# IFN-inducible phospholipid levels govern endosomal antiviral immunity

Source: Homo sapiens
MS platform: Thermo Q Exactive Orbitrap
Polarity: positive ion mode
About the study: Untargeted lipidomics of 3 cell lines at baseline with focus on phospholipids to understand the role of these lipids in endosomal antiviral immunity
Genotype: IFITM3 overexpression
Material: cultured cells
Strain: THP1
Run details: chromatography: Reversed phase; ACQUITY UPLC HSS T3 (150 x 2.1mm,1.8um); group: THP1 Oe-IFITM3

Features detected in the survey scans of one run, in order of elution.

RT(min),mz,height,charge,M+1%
13.46,283.263,3.2e4,-,-
13.46,270.957,3.0e4,-,-
13.46,247.053,2.7e4,-,-
13.46,255.231,2.6e4,-,-
13.46,231.251,2.5e4,-,-
13.46,183.976,2.2e4,-,-
13.48,218.032,2.5e5,-,-
13.48,262.981,2.3e5,-,-
13.48,181.028,2.1e5,-,-
13.48,203.113,2.0e5,-,-
13.48,186.995,1.8e5,-,-
13.48,200.096,1.8e5,-,-
13.48,241.036,1.8e5,-,-
13.48,280.954,1.7e5,-,-
13.48,236.236,1.6e5,-,-
13.48,260.117,1.6e5,-,-
13.48,202.092,1.5e5,-,-
13.48,218.070,1.3e5,-,-
13.48,219.127,1.1e5,-,-
13.48,220.028,1.1e5,-,-
13.48,164.128,1.0e5,-,-
13.48,362.957,1.0e5,-,-
13.48,250.251,1.0e5,-,-
13.48,132.133,9.7e4,-,-
13.48,240.975,9.4e4,-,-
13.48,140.996,8.5e4,-,-
13.48,279.148,8.3e4,-,-
13.48,198.080,8.0e4,-,-
13.48,260.153,7.8e4,-,-
13.48,159.033,7.6e4,-,-
13.48,247.004,7.3e4,-,-
13.48,288.945,7.0e4,-,-
13.48,132.143,7.0e4,-,-
13.48,197.022,7.0e4,-,-
13.48,239.978,6.8e4,-,-
13.48,155.995,6.6e4,-,-
13.48,180.978,6.5e4,-,-
13.48,282.949,6.4e4,-,-
13.48,222.005,6.2e4,-,-
13.48,262.150,5.1e4,-,-
13.48,225.058,5.1e4,-,-
13.48,181.065,5.0e4,-,-
13.48,277.169,4.9e4,-,-
13.48,260.006,4.8e4,-,-
13.48,279.185,4.7e4,-,-
13.48,143.981,4.5e4,-,-
13.48,175.001,4.5e4,-,-
13.48,260.081,4.5e4,-,-
13.48,203.088,4.4e4,-,-
13.48,241.087,4.3e4,-,-
13.48,258.138,4.3e4,-,-
13.48,158.049,4.1e4,-,-
13.48,183.062,4.0e4,-,-
13.48,148.112,3.9e4,-,-
13.48,279.111,3.8e4,-,-
13.48,236.042,3.8e4,-,-
13.48,355.689,3.8e4,-,-
13.48,364.952,3.8e4,-,-
13.48,160.007,3.5e4,-,-
13.48,176.983,3.3e4,-,-
13.48,816.702,3.2e4,-,-
13.48,201.976,3.2e4,-,-
13.48,162.112,3.1e4,-,-
13.48,127.127,2.9e4,-,-
13.48,241.123,2.9e4,-,-
13.48,259.009,2.7e4,-,-
13.48,175.064,2.6e4,-,-
13.48,132.122,2.4e4,-,-
13.48,184.082,1.9e5,-,-
13.48,217.012,1.2e5,-,-
13.48,140.105,1.1e5,-,-
13.48,244.139,6.5e4,-,-
13.48,222.220,6.1e4,-,-
13.48,157.975,5.9e4,-,-
13.48,202.994,4.7e4,-,-
13.48,1339.882,4.6e4,1,79
13.48,202.969,4.0e4,-,-
13.48,142.991,3.4e4,-,-
13.48,351.001,3.3e4,-,-
13.48,132.182,3.0e4,-,-
13.48,186.080,3.0e4,-,-
13.48,165.051,2.5e4,-,-
13.48,448.979,2.4e4,-,-
13.48,313.025,2.3e4,-,-
13.48,772.620,2.2e4,-,-
13.48,813.684,2.1e4,-,-
13.51,134.118,7.8e4,-,-
13.51,226.988,6.2e4,-,-
13.51,730.574,5.6e4,1,38
13.51,754.573,3.3e4,-,-
13.51,126.089,2.9e4,-,-
13.51,233.150,2.8e4,-,-
13.51,770.567,2.3e4,-,-
13.51,306.204,2.3e4,-,-
13.51,127.128,2.0e4,-,-
13.51,163.133,1.9e4,-,-
13.51,758.568,1.9e4,-,-
13.51,164.921,3.9e5,-,-
13.51,812.541,2.7e5,1,54
13.51,193.191,1.9e5,-,-
13.51,142.939,1.5e5,-,-
13.51,179.175,1.4e5,-,-
13.51,834.523,1.1e5,1,43
13.51,746.568,1.0e5,1,37
13.51,752.558,7.5e4,1,39
13.51,750.543,6.7e4,1,41
13.51,768.553,6.4e4,1,39
13.51,718.538,6.2e4,1,51
13.51,836.543,6.1e4,1,46
13.51,702.543,5.2e4,1,41
13.51,205.191,4.9e4,-,-
13.51,262.888,4.8e4,-,-
13.51,818.591,4.7e4,1,53
13.51,776.580,4.5e4,1,44
13.51,728.559,4.3e4,1,54
13.51,219.207,4.1e4,-,-
13.51,804.574,3.8e4,1,42
13.51,860.540,3.5e4,-,-
13.51,724.527,3.3e4,-,-
13.51,846.621,3.3e4,-,-
13.51,856.505,2.8e4,-,-
13.51,141.144,2.8e4,-,-
13.51,794.569,2.3e4,-,-
13.51,747.491,2.2e4,-,-
13.51,844.605,2.2e4,-,-
13.51,366.975,2.2e4,-,-
13.51,772.524,2.2e4,-,-
13.51,726.542,2.1e4,-,-
13.51,166.916,2.0e4,-,-
13.51,774.535,2.0e4,-,-
13.53,277.176,2.0e5,1,11
13.53,814.559,1.1e5,1,38
13.53,744.553,1.0e5,1,45
13.53,838.559,1.0e5,1,52
13.53,284.972,9.1e4,-,-
13.53,720.553,6.1e4,1,46
13.53,605.549,5.9e4,1,42
13.53,742.538,5.7e4,-,-
13.53,810.526,5.6e4,1,51
13.53,220.019,3.8e4,-,-
13.53,846.479,3.7e4,1,52
13.53,776.544,3.3e4,1,53
13.53,246.924,3.1e4,-,-
13.53,832.506,2.9e4,-,-
13.53,218.944,2.8e4,-,-
13.53,136.940,2.8e4,-,-
13.53,464.952,2.5e4,-,-
13.53,546.956,2.3e4,-,-
13.53,603.534,2.1e4,-,-
13.53,725.505,2.1e4,-,-
13.53,700.527,2.1e4,-,-
13.53,264.846,2.0e4,-,-
13.53,798.563,1.8e4,-,-
13.53,399.249,1.7e4,-,-
13.54,128.954,2.6e5,-,-
13.54,692.523,4.4e4,-,-
13.54,154.120,4.4e4,-,-
13.54,144.928,4.3e4,-,-
13.54,816.574,3.7e4,1,39
13.54,577.518,2.1e4,-,-
13.54,858.524,2.0e4,-,-
13.56,230.248,1.5e5,-,-
13.56,204.913,5.1e4,-,-
13.56,306.852,4.5e4,-,-
13.56,284.870,4.3e4,-,-
13.56,270.885,3.5e4,-,-
13.56,132.134,2.9e4,-,-
13.56,333.348,2.4e4,-,-
13.57,184.181,2.3e4,-,-
13.57,310.877,2.2e4,-,-
13.57,136.112,2.1e4,-,-
13.57,150.128,1.6e4,-,-
13.59,168.946,4.1e4,-,-
13.59,593.942,1.7e4,-,-
13.60,788.544,2.0e5,1,45
13.60,234.918,9.0e4,-,-
13.60,762.528,8.8e4,1,51
13.60,252.228,3.8e4,-,-
13.60,786.528,3.0e4,1,41
13.60,743.542,2.6e4,-,-
13.60,266.244,2.3e4,-,-
13.60,202.228,2.1e4,-,-
13.60,740.522,1.7e4,-,-
13.60,693.526,1.7e4,-,-
13.62,213.208,7.6e4,1,17
13.62,274.910,7.5e4,-,-
13.62,184.889,4.9e4,-,-
13.62,162.907,2.2e4,-,-
13.63,129.139,5.6e4,-,-
13.63,340.883,3.4e4,-,-
13.63,218.186,3.3e4,-,-
13.63,224.882,1.8e4,-,-
13.63,228.037,1.7e4,-,-
13.65,184.074,4.1e5,1,5
13.65,206.056,5.1e4,-,-
13.65,218.223,3.3e4,-,-
13.66,207.972,2.3e4,-,-
13.68,185.990,1.6e4,-,-
13.69,144.982,4.8e4,-,-
13.69,348.071,3.3e4,-,-
